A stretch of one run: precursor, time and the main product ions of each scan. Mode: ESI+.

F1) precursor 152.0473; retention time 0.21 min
strong (>30%): 59.0734 152.0473
medium (5-30%): 58.0656 70.9420 84.9597 100.0243 111.9684 128.0193 129.9788
weak (<5%): 88.0042 88.9522 92.9492 97.0085 101.0252 102.9482 105.0033 107.9602 118.0349 129.0208 130.0164 131.9749 146.0290

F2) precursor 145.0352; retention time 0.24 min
strong (>30%): 84.9598 122.0193
medium (5-30%): 97.0077 102.9703 120.9808 121.9662
weak (<5%): 56.9653 59.9409 85.9632 99.0441 117.9694 118.9674

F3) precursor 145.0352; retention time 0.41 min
strong (>30%): 84.9598 122.0193
medium (5-30%): 97.0077 102.9703 120.9809 121.9662
weak (<5%): 56.9653 62.9295 99.0441

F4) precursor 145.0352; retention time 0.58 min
strong (>30%): 84.9598 122.0193
medium (5-30%): 97.0076 102.9703 120.9809 121.9662
weak (<5%): 56.9652 62.9295 85.9631

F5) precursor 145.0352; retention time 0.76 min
strong (>30%): 84.9598 122.0192
medium (5-30%): 97.0077 102.9703 120.9808 121.9662
weak (<5%): 56.9652 85.9631 99.0441

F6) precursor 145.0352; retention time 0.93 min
strong (>30%): 84.9598 122.0192
medium (5-30%): 102.9703 120.9808 121.9662
weak (<5%): 56.9652 62.9294 85.9632 97.0077 99.0440

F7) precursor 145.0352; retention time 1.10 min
strong (>30%): 84.9598 122.0192
medium (5-30%): 97.0077 102.9702 120.9808 121.9662
weak (<5%): 56.9653 62.9295 85.9631

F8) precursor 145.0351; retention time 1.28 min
strong (>30%): 84.9598 122.0192
medium (5-30%): 97.0077 102.9702 120.9808 121.9662
weak (<5%): 56.9652 62.9294 85.9630

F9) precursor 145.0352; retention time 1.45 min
strong (>30%): 84.9598 122.0192
medium (5-30%): 97.0076 102.9703 120.9808 121.9662
weak (<5%): 56.9652 62.9294 85.9632

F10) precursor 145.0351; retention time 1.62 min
strong (>30%): 84.9598 122.0192
medium (5-30%): 97.0076 102.9703 120.9808 121.9661
weak (<5%): 56.9652 62.9295 85.9631

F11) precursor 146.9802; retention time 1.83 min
strong (>30%): 123.9643 124.0148
medium (5-30%): 64.9275 69.0338 84.9596 88.9524 97.0076 105.9538 122.0192 123.0226
weak (<5%): 72.0808 83.0489 85.0285 86.9559 118.0651 120.0238 121.9662 142.0251 146.9812

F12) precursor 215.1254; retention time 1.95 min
strong (>30%): 215.1256
medium (5-30%): 157.0258
weak (<5%): 55.0865 63.0946 74.0967 84.9595 149.9403 151.9380 167.7925 169.1135 180.1168

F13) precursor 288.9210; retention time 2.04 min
strong (>30%): 90.9766
medium (5-30%): 220.9346 271.1515
weak (<5%): 115.0763 128.8581 181.0995 224.8977

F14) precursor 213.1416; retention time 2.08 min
strong (>30%): 145.0428 213.1418
medium (5-30%): 129.0478 131.0271 179.1000 195.1312 197.1105
weak (<5%): 82.9451 84.9598 88.0754 113.0165 131.9296 146.0436 147.0216 149.9405 195.0942 196.1334

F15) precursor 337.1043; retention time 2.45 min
strong (>30%): 337.1042
weak (<5%): 80.9481 90.9764 178.8645 240.2067 265.8999

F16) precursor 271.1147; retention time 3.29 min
strong (>30%): 135.0029 162.9977 271.1144
medium (5-30%): 76.0172 90.9767 117.0711 152.0726 235.2945 248.9012
weak (<5%): 56.0201

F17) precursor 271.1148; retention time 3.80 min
strong (>30%): 135.0028 162.9981 271.1146
medium (5-30%): 88.9396 90.9764 117.9856 166.0308 176.8673 184.8704

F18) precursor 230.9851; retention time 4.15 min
strong (>30%): 87.0441 90.9767 162.9979
medium (5-30%): 135.0027 172.0963
weak (<5%): 50.9138 51.9384 69.0008 105.0655 121.0380 142.0230 191.9377

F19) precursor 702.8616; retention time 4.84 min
strong (>30%): 90.9767 158.9641 226.9516
medium (5-30%): 207.8831 243.9381 362.9267 418.0508 637.1477

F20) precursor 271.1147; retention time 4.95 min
strong (>30%): 135.0030 271.1147
medium (5-30%): 90.9771 162.9978 225.1091
weak (<5%): 173.0582

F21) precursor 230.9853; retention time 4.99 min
strong (>30%): 87.0440 90.9765 162.9976
medium (5-30%): 135.0028 172.0963
weak (<5%): 127.8254 157.9490 173.8970

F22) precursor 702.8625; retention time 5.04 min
strong (>30%): 90.9768 158.9640 226.9513 362.9255
medium (5-30%): 59.9238 63.9042 98.9531 241.1241 311.9898 669.8187

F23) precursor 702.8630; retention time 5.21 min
strong (>30%): 90.9767 158.9641 226.9516
medium (5-30%): 226.9722 362.9261 485.2484
weak (<5%): 101.9183 112.9066 281.2127 357.2083 653.8822

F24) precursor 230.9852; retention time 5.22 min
strong (>30%): 87.0441 90.9766 162.9977
medium (5-30%): 135.0028 172.0965 184.8892
weak (<5%): 96.0227 174.0431

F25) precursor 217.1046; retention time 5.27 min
strong (>30%): 80.9480 107.9667 148.9821 217.1046
medium (5-30%): 73.0290 87.0444 90.9769 120.9876 158.0818

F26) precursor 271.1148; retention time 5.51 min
strong (>30%): 135.0028 271.1147
medium (5-30%): 162.9975
weak (<5%): 64.9242 83.0478

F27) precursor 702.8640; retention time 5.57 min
strong (>30%): 90.9765 158.9641 226.9517
medium (5-30%): 294.9385 362.9279 508.9050 673.2927
weak (<5%): 52.9474 274.7202 684.6300

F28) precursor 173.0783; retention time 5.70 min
strong (>30%): 87.0441 173.0785
medium (5-30%): 130.0611
weak (<5%): 88.0474 90.9767

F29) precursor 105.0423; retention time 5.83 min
strong (>30%): 64.0161
medium (5-30%): 60.0812 64.9277
weak (<5%): 58.0657 62.9295

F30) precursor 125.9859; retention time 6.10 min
strong (>30%): 84.9597
medium (5-30%): 56.9652 57.9353 67.9352 84.0443 84.9458 85.9454 102.9561 102.9701 103.9556 116.9718 120.9809
weak (<5%): 83.0856 92.0181 102.9483

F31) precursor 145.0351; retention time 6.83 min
strong (>30%): 84.9598 121.9661 122.0192
medium (5-30%): 62.9294 97.0075 102.9702 120.9808
weak (<5%): 56.9652 85.9631 103.9557

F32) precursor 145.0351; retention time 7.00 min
strong (>30%): 84.9597 122.0191
medium (5-30%): 97.0075 102.9701 120.9807 121.9661
weak (<5%): 56.9652 62.9293 85.9630 103.9555

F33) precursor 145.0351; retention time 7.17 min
strong (>30%): 84.9598 122.0192
medium (5-30%): 97.0076 102.9702 120.9808 121.9661
weak (<5%): 56.9652 62.9294 85.9630

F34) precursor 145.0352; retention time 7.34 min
strong (>30%): 84.9598 122.0192
medium (5-30%): 97.0076 102.9703 120.9809 121.9662
weak (<5%): 56.9652 62.9294 85.9630 103.9556

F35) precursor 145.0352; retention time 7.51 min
strong (>30%): 84.9598 122.0192
medium (5-30%): 97.0076 102.9703 120.9809 121.9662
weak (<5%): 56.9653 62.9295 85.9632 103.9557

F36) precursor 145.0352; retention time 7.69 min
strong (>30%): 84.9598 122.0192
medium (5-30%): 97.0075 102.9703 120.9809 121.9661
weak (<5%): 56.9652 62.9294 85.9629 104.0087

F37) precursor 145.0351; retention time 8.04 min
strong (>30%): 84.9598 122.0192
medium (5-30%): 97.0076 102.9702 120.9809 121.9661
weak (<5%): 56.9653 62.9294 85.9632

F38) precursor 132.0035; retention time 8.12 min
strong (>30%): 72.9374 86.0965 90.9477 113.9637 122.0191
medium (5-30%): 88.0041 88.0231 89.0020 97.0082 99.0032 107.9501 108.9583 125.9609
weak (<5%): 56.9652 57.0340 71.9296 79.0181 84.9600 87.0040 89.9399 97.0283 98.0073

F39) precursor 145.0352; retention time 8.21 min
strong (>30%): 84.9598 122.0192
medium (5-30%): 97.0076 102.9702 120.9808 121.9661
weak (<5%): 56.9652 62.9293 85.9629 104.0085

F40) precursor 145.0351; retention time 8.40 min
strong (>30%): 84.9597 122.0191
medium (5-30%): 97.0076 102.9702 120.9808 121.9661
weak (<5%): 56.9652 62.9294 85.9630

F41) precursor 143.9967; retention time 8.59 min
strong (>30%): 84.9598
medium (5-30%): 79.0180 88.0231 102.9702 120.0236 120.9808 122.0192
weak (<5%): 56.9652 97.0076 121.9661

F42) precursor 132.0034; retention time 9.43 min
strong (>30%): 72.9373 86.0965 90.9476 113.9637 122.0192
medium (5-30%): 71.9294 88.0042 88.0231 97.0087 99.0032 107.9504 108.9583 125.9608
weak (<5%): 56.9652 72.0810 73.9378 79.0181 87.0040 89.0020 89.9399 97.0284 98.0076

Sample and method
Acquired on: Q Exactive
Sample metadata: run type: blank
Project: SEED - Fpr1
